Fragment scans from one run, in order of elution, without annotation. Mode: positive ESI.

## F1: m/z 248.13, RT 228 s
strong (>30%): 230.1185
medium (5-30%): 162.1082 186.1189 188.0119 189.0506 202.0043 204.0836 216.1204 220.1311 230.9700 233.2594
weak (<5%): 148.0443 160.1042 169.9830 176.1455 184.0244 192.0985 203.0525 206.1222 211.9215 218.1037 232.2421

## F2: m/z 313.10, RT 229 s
strong (>30%): 295.0268
medium (5-30%): 267.0635 269.0916 277.0510 295.9203
weak (<5%): 211.1253 225.0430 227.1827 239.1628 242.2540 249.0557 250.0315 251.0873 253.0240 268.1065 271.1891 278.0710 285.0479 294.0727

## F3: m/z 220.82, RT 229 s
strong (>30%): 174.9933 202.0282 202.9994
medium (5-30%): 161.0688 174.0932 176.0892 176.9976 177.9647 179.0333 191.0202 191.9606 193.0458 204.0026
weak (<5%): 134.8272 148.0355 149.1219 160.1293 161.9830 164.0244 165.1380 190.2145 212.1305

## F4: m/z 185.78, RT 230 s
strong (>30%): 167.0302 168.0388
medium (5-30%): 87.9308 98.0330 98.9830 112.0318 117.9811 125.9970 139.1030 139.8943 141.0156 141.8974 142.9933 144.0257 148.9914 150.0732 153.9797 155.0986 156.9584 158.1763 164.9958 176.9161

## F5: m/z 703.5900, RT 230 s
strong (>30%): 685.1084 685.7341 686.2577
medium (5-30%): 346.0613 544.1815 564.1716 571.4448 586.8262 594.6104 603.2031 615.2626 616.3087 623.1504 632.3649 641.2181 642.0813 644.1795 650.3448 659.1731 660.2617 667.0083 667.5105

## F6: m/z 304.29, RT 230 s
strong (>30%): 286.1232 287.0325
medium (5-30%): 174.0295 242.0773 244.1201 258.0908 259.0969 260.0948 261.0883 267.9813 268.9783 274.1519 276.0767
weak (<5%): 218.1355 228.0720 232.0918 243.2012 245.1600 246.1334 262.2310 277.1551 288.2244

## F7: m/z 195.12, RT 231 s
strong (>30%): 88.8839 132.9273 177.0023
medium (5-30%): 106.9200 137.9497 149.0587 151.0181 153.0591 166.9569 178.0279
weak (<5%): 84.0065 111.0031 134.9150 136.0316 138.9543 149.9666 152.0022 176.0817

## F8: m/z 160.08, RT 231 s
strong (>30%): 142.0183
medium (5-30%): 71.9470 99.9325 114.0060 118.9311 123.9885 128.0237 131.0766 132.1034 142.9353
weak (<5%): 75.8806 88.0057 89.9004 97.0368 104.0664 112.0041 115.0635 117.0790 132.9100

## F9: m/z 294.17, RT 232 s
strong (>30%): 276.0711 277.0165
medium (5-30%): 206.1321 208.0952 220.0412 232.1853 234.1514 248.0959 250.1243 258.1297 259.1583 262.1432 266.1492
weak (<5%): 190.1804 222.0428 230.1794 231.0404 233.1343 235.0580 249.0027 251.0988 264.1377

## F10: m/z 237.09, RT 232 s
strong (>30%): 164.0526 219.0391
medium (5-30%): 120.0643 175.0798 177.0777 177.9969 191.0410 193.1148 200.9855 209.1065 218.2215 220.0729
weak (<5%): 137.0157 139.0503 163.1358 187.0707 192.0184 194.0919 205.1613 206.1602 207.1721 228.1390

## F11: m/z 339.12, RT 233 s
strong (>30%): 321.0841
medium (5-30%): 277.0999 293.1729 295.0886 303.0517 320.2067 322.1668
weak (<5%): 249.0096 275.0983 278.1708 279.1994 291.9942 294.0898 307.1637 308.9280 311.1976

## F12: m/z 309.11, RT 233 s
strong (>30%): 291.1580
medium (5-30%): 263.0630 264.1021 265.0863 273.0686 279.1307 290.1968 292.1133
weak (<5%): 196.0945 221.1170 232.1824 235.0231 245.1367 246.2914 247.0776 248.2770 249.1458 250.1322 262.0414 266.1077 280.0922 281.1750

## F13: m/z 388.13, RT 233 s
strong (>30%): 370.0930 371.0137
medium (5-30%): 342.0995 343.1237 344.1708 352.0996 353.0320 369.4491
weak (<5%): 253.1044 256.0670 285.2549 301.3022 303.1413 306.0594 308.2834 324.0284 326.1505 328.1912 329.1512 335.1548 355.9507 360.1320

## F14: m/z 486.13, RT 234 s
strong (>30%): 467.1627 468.0885 469.0327
medium (5-30%): 423.2312 424.0922 440.1101 441.1697 442.1975 449.9764 451.0490
weak (<5%): 326.2016 396.3168 406.2974 425.0238 426.1791 432.9316 441.6722 443.1030 448.9755 455.2496 456.3951 476.3445

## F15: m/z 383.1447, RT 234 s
strong (>30%): 365.1461
medium (5-30%): 321.1476 336.9748 339.0250 347.1753 350.9838 366.0177
weak (<5%): 301.1632 309.0902 319.2268 323.1492 324.0864 338.1365 348.1645 353.3193 355.1064 374.1581

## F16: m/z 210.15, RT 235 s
strong (>30%): 181.9977 192.0506
medium (5-30%): 83.8894 96.9400 136.1203 150.0037 151.0823 164.1729 166.0709 168.0981 193.0074
weak (<5%): 69.9794 128.0359 138.0003 140.1098 142.1633 152.1234 154.0688 174.0106 175.0509 177.8631 181.1558

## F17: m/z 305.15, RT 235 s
strong (>30%): 287.1135 288.0655
medium (5-30%): 190.0985 216.1415 230.9607 233.1696 241.0292 243.1287 244.0535 245.0929 246.1752 259.0945 260.1526 261.1040 262.2096 263.2331 275.0068 276.1833 277.1369 278.3154 286.1902
weak (<5%): 258.1406

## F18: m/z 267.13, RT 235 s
strong (>30%): 248.9984
medium (5-30%): 205.0950 207.0677 221.0409 223.1238 225.0703 231.1573 239.2238 249.9408
weak (<5%): 160.9880 166.9271 180.9562 189.0955 193.0695 195.0873 203.1272 206.0644 207.9873 209.0455 222.0735 232.0914 237.1006

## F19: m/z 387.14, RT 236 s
strong (>30%): 369.1320
medium (5-30%): 341.1071 343.0544 351.0154 351.8922 370.0910
weak (<5%): 254.2307 287.2086 298.1451 305.0804 313.0547 315.1832 323.0936 325.2457 333.3658 342.1755 344.1779 358.8995

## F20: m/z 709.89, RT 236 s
strong (>30%): 691.1791 692.1722
medium (5-30%): 297.1568 319.2778 326.2982 345.2005 397.9836 519.2286 579.2120 629.1874 637.1353 648.3506 654.3370 657.1202 662.7422 663.3505 665.1414 666.3594 669.2998 672.9393 674.1703 675.1388

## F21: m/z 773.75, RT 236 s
strong (>30%): 729.0840 755.0598 756.1646
medium (5-30%): 281.9033 363.1382 575.3341 579.2092 588.1331 593.0009 600.3898 602.2582 634.7567 640.5858 647.9473 677.1369 691.8813 709.2584 719.9232 730.2910 738.0975 751.7071 756.9872

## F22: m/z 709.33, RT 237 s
strong (>30%): 691.1096
medium (5-30%): 340.1530 396.1677 465.0670 521.3537 548.0076 567.2593 568.9021 605.3164 629.5079 639.5738 647.3043 656.0050 663.0269 665.3391 666.1959 673.3496 673.9294 677.1014 680.1241 691.7952 692.3952

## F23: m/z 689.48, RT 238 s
strong (>30%): 671.0157 672.1214
medium (5-30%): 471.7213 498.4911 598.1932 609.5016 613.3301 617.1637 627.2809 635.2489 645.1106 646.2816 652.9824 654.0459 659.3832 666.0506
weak (<5%): 310.2184 480.0880 558.9315 593.2502 615.2269 667.3006

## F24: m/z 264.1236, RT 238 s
strong (>30%): 247.1454
medium (5-30%): 219.0031 221.0126 235.1431 248.1008
weak (<5%): 191.1827 203.1460 205.1494 206.0758 209.1130 220.1302 229.1333 237.0839

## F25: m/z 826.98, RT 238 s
strong (>30%): 790.7819 808.2224 809.2391
medium (5-30%): 357.2152 380.1248 433.0656 455.1679 473.9069 477.4841 521.3829 547.3584 563.1906 614.1751 689.0677 725.8758 729.4345 746.1392 765.4142 775.7213 782.1154 782.7541 798.6288

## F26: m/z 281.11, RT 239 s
strong (>30%): 263.0475
medium (5-30%): 207.0309 219.1271 220.0396 221.0027 222.2055 235.0840 236.0629 237.1097 245.2018 251.1223 262.1378 263.9776
weak (<5%): 147.8764 181.0552 191.1341 195.0042 206.2482 218.1123 234.0070 249.1496 253.0740

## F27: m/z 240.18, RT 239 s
strong (>30%): 195.0712 222.0708
medium (5-30%): 194.0856 212.0446 223.0090
weak (<5%): 166.0197 179.9932 182.1567 196.1315 198.1175 204.0589

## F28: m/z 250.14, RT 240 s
strong (>30%): 232.0629
medium (5-30%): 189.9999 201.0015 204.0540 206.1408 222.0766 231.0902 233.0707
weak (<5%): 161.9585 169.0549 176.0574 188.1163 189.0203 191.0977 192.0011 205.1132 207.1304 208.0717 213.9814 215.0219 218.0846 220.1239

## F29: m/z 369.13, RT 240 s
strong (>30%): 350.1824 351.0617
medium (5-30%): 306.0788 323.1661 324.1594 325.1831 333.0785 352.1119
weak (<5%): 278.2834 290.1458 295.1989 304.2052 305.0716 307.1011 308.0938 309.1452 322.1818 326.1974 332.1529 333.9454 339.2060 341.1198

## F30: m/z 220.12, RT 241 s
strong (>30%): 202.0449
medium (5-30%): 89.9249 146.0381 160.0800 161.1136 174.0361 176.0488 183.9830 192.0585 203.0692
weak (<5%): 71.8921 115.8498 162.1564 175.0346 177.0276 177.9965 187.9945 189.0533 190.0677 191.0756 201.1686 205.1242

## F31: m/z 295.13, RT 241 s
strong (>30%): 277.0520
medium (5-30%): 206.1847 208.0850 233.0887 234.0682 235.0394 249.1510 250.0677 251.1606 259.0315 267.0489 276.1144 278.0374
weak (<5%): 207.0686 209.1195 220.1303 220.9741 232.0366 236.0186 248.1285 263.0538 265.1287

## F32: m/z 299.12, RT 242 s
strong (>30%): 281.0525
medium (5-30%): 237.1027 238.0477 239.0626 239.9427 252.0772 253.1241 254.0520 255.0604 263.1165 280.1129 282.0305
weak (<5%): 195.0667 213.0831 221.1221 235.1443 236.1586 256.1086 257.0667 262.0944 271.1302 289.8153

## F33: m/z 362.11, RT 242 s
strong (>30%): 344.1437 345.0404
medium (5-30%): 282.1729 299.0029 316.0988 317.0748 318.1672 319.1402 326.0902 326.9114 334.2488 343.1617
weak (<5%): 264.1455 274.2274 276.0809 287.9516 290.1487 300.2119 301.1447 301.9300 303.1342 330.9184

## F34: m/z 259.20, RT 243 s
strong (>30%): 111.9617 241.1002
medium (5-30%): 171.1022 189.0789 200.0928 213.1707 214.2299 215.0575 242.0674
weak (<5%): 93.9390 130.1245 137.9796 172.1267 181.9635 196.0352 199.0850 218.0276 223.0983 227.0492 231.1287 240.2553 250.1394

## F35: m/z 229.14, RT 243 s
strong (>30%): 211.0069
medium (5-30%): 115.9468 128.8772 147.0835 183.0885 184.0518 185.1234 193.0617 201.1115 211.9702
weak (<5%): 69.9879 86.0734 140.9503 142.1840 155.0551 156.0739 169.1350 169.9232 172.8865 194.1619

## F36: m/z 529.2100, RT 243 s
strong (>30%): 511.1430
medium (5-30%): 482.9511 485.0984 486.1692 493.1253 494.0627 510.1988 512.1138
weak (<5%): 335.8121 421.0349 427.1563 431.3135 439.1653 449.0876 457.1921 466.2254 467.2988 469.0230 475.2060 484.1290 498.8612 519.7853

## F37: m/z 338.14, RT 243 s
strong (>30%): 320.1429 321.0511
medium (5-30%): 276.1430 278.1006 292.0073 293.0851 294.0587 302.1371
weak (<5%): 234.1006 238.1546 258.0388 263.1022 266.1897 274.2417 277.0907 280.1315 303.0552 306.2959 307.2143 310.1595 319.1451 329.1805

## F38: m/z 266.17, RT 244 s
strong (>30%): 248.0891
medium (5-30%): 204.1670 206.0713 220.0531 222.1603 230.1509 236.0847 238.1913 249.0291
weak (<5%): 162.0049 165.9970 178.1200 180.0427 192.1655 194.1291 202.1472 208.0698 220.9957 223.0692 231.1396 234.0778

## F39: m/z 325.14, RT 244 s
strong (>30%): 269.1689 307.0610
medium (5-30%): 263.1158 268.1317 279.1138 281.1254 289.1633 295.0797 297.0343 308.1064
weak (<5%): 245.1729 260.9279 264.0801 265.1325 280.1496 282.1010 283.1922 290.1252 293.1803

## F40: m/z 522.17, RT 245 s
strong (>30%): 504.1764
medium (5-30%): 460.2417 462.2632 468.8913 476.0497 477.2372 478.1194 486.1742 486.9943 503.0862 505.0773
weak (<5%): 376.1858 424.1089 425.0222 442.0301 449.8136 458.9656 461.0708 490.1864 491.0870 492.7678 512.6501

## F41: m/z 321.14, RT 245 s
strong (>30%): 303.0643 304.0898
medium (5-30%): 259.2022 260.0943 261.1030 275.0298 275.9973 277.0953 278.1768 285.1441 291.0400 293.1277 302.2674
weak (<5%): 176.1365 192.0297 206.2389 217.0371 257.0378 262.0883 267.1794 286.1354 289.1816

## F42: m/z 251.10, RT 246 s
strong (>30%): 233.0909
medium (5-30%): 161.0451 178.0106 189.1026 191.1187 205.0418 207.0600 232.1460 234.0712
weak (<5%): 192.0235 193.0650 195.0156 201.0981 204.1078 206.0051 207.9954 214.2016 215.1104 218.0497 219.0717 221.1060 223.0753

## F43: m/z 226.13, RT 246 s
strong (>30%): 208.0834 208.9827
medium (5-30%): 165.9959 167.9977 180.0689 182.1769 190.1606 198.1790
weak (<5%): 124.9642 164.0752 167.0371 170.0881 181.1785 184.0959 184.8867 193.8205 217.1409

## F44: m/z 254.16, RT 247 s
strong (>30%): 209.0371 236.0613
medium (5-30%): 180.2232 192.0580 194.1133 208.0440 210.1360 218.2261 226.0579 235.0854 237.0601 244.7926
weak (<5%): 87.9727 148.1382 150.1575 190.1490 191.0819 196.1341 197.9658 212.1368 218.9692 221.9953

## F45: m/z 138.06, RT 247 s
strong (>30%): 138.0609
medium (5-30%): 81.9042 96.0401 96.8569 109.9750 111.0421 119.9179 121.1158
weak (<5%): 57.9501 66.9702 94.9377 99.8799 101.9449 109.0305 122.0489 123.0988

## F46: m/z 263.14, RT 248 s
strong (>30%): 217.0342 245.0768 245.9948
medium (5-30%): 202.0853 203.8917 218.1863 219.1041 220.1250 233.0255 235.0904 244.0534
weak (<5%): 174.0883 176.0452 178.2191 191.0105 199.0118 200.1479 201.0959 203.0378 205.0116 221.0926 227.1462

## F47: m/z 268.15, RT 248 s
strong (>30%): 250.0959
medium (5-30%): 194.0654 206.1447 208.1970 222.0831 224.0239 232.0627 240.2206 251.1341
weak (<5%): 155.9415 166.0843 178.0582 180.0982 182.0906 195.1529 196.2231 204.1942 209.0818 223.0588 233.1245 236.0832 238.2947

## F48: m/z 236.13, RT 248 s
strong (>30%): 218.0498
medium (5-30%): 176.0456 178.1203 179.9863 190.1056 192.0432 206.2527 208.0340 218.9539
weak (<5%): 150.0158 152.1401 162.0853 164.0036 165.9693 174.0633 177.1331 179.0507 191.0634 193.1049 194.0359 200.1331 221.1645

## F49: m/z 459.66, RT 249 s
strong (>30%): 441.1084 442.1329
medium (5-30%): 378.9455 397.1132 398.1149 413.0127 414.0075 415.1402 416.1786 423.0670 424.0438 424.9455 440.5352 442.9589
weak (<5%): 360.2176 361.1270 396.3018 400.1302 406.9439 417.1136 427.0386 429.2067

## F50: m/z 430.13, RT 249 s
strong (>30%): 412.0688 413.0695
medium (5-30%): 368.2891 377.0690 384.1565 386.0937 394.0081 394.9692 402.3416 411.1814
weak (<5%): 327.1461 340.3340 348.1494 350.1984 366.0385 369.2353 370.1133 376.1235 385.1589 387.1779 407.3922 420.9947

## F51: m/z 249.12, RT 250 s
strong (>30%): 231.0366
medium (5-30%): 111.9419 162.1091 189.1207 190.1512 203.0367 204.0340 205.0691 207.0875 217.0902 219.1746 220.0708 221.0335 230.1435 232.0966
weak (<5%): 138.1496 188.1348 191.1866 193.0751 206.1423 233.1027 240.1862

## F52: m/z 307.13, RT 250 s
strong (>30%): 289.1210
medium (5-30%): 217.1132 219.0670 233.0562 245.1298 246.0887 261.0201 262.1073 263.0452 271.1469 277.1140 279.1143 288.1129 290.0258
weak (<5%): 207.0156 219.9841 243.1104 244.1607 247.1425 248.1009 260.2634 264.2598

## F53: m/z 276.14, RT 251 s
strong (>30%): 258.1137
medium (5-30%): 214.2219 216.1199 217.1183 230.0215 231.0170 232.0549 240.1004 248.1959 259.0079
weak (<5%): 176.1206 186.1078 190.0774 197.9462 202.1209 212.1934 218.2059 229.0628 233.1066 234.1894 244.2301 246.0120

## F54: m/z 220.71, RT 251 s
strong (>30%): 175.1583 202.1081 203.0446
medium (5-30%): 146.9933 160.0185 161.0560 162.1331 174.0432 176.0049 177.0162 178.0429 179.0522 184.2013 188.9046 189.9919 192.1173 193.1639 204.1479
weak (<5%): 146.0415 159.0161 164.1006 165.1013

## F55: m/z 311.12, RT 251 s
strong (>30%): 293.0642
medium (5-30%): 249.1290 251.0262 265.0402 267.0991 275.2320 283.0723 294.0396
weak (<5%): 247.1537 250.1449 268.0292 276.1107 279.1796

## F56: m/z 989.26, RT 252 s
strong (>30%): 304.2004 526.0598 601.2244 682.2435 770.0729 777.7505 790.1192 792.3214 819.3067 886.8925 907.5044 945.2264 966.6306 970.4923 971.3043
medium (5-30%): 349.1122 448.1955 479.2194 767.2036 786.1116 839.2526 930.6169

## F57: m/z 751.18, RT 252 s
strong (>30%): 707.2887 733.1019
medium (5-30%): 329.2560 407.2311 445.1367 465.8503 487.4550 571.1661 612.1178 620.1101 633.2694 652.9182 664.2971 668.9862 696.9197 697.7427 705.1221 714.4297 715.0173 716.2039 732.1738 734.0298

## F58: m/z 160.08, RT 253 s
strong (>30%): 99.9664 141.9466
medium (5-30%): 87.8877 98.0200 114.0749 116.1428 117.9754 118.9307 128.1495 131.9913 143.1030
weak (<5%): 70.9870 71.9816 85.9373 96.9220 100.9621 102.0372 115.0775

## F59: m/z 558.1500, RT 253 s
strong (>30%): 539.2195 540.0622 540.9574
medium (5-30%): 469.0869 494.9614 496.1431 504.2408 511.0358 512.1855 513.2305 514.2183 515.2086 521.9843 523.0040
weak (<5%): 439.2247 477.8889 485.0875 492.9984 497.0058 505.0279 508.7608 521.2137

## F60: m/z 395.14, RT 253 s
strong (>30%): 377.0605
medium (5-30%): 349.2242 350.1724 351.1246 358.9801 378.0966
weak (<5%): 331.1129 332.1247 333.1492 334.0434 335.1086 352.0586 360.1264 363.0198 365.1435 367.2347 376.1750

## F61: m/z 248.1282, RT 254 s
strong (>30%): 230.1013
medium (5-30%): 188.0671 202.0281 204.0971 205.9626 231.0112
weak (<5%): 174.1059 176.0174 186.0124 187.1397 189.0779 190.0539 201.0315 203.1004 205.0316 212.0273 219.1215 220.1226 229.1349 233.1367 239.2197

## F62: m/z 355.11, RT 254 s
strong (>30%): 337.0409
medium (5-30%): 308.1792 309.1084 310.1218 311.1968 319.1052 336.1667 338.0374
weak (<5%): 211.1661 267.1219 280.2189 291.1231 293.0723 294.1658 295.0170 312.9477 318.1357 320.1105 323.1790 325.1543 326.1927

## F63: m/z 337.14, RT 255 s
strong (>30%): 319.1040
medium (5-30%): 275.1033 276.0992 291.1497 292.1193 293.0767 301.0685 307.1343 318.1608 320.0739
weak (<5%): 207.1520 235.1557 247.2043 260.2040 263.0287 273.2412 277.1263 278.2555 302.1867 305.1706 308.1070 309.2311

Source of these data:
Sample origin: Spheciospongia vesparium
Mass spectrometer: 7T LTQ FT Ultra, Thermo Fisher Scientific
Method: reverse phase LC, positive ESI, FT-ICR
Setting: near-shore hard bottom reef
Material: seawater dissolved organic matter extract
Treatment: inhalant reef water
Data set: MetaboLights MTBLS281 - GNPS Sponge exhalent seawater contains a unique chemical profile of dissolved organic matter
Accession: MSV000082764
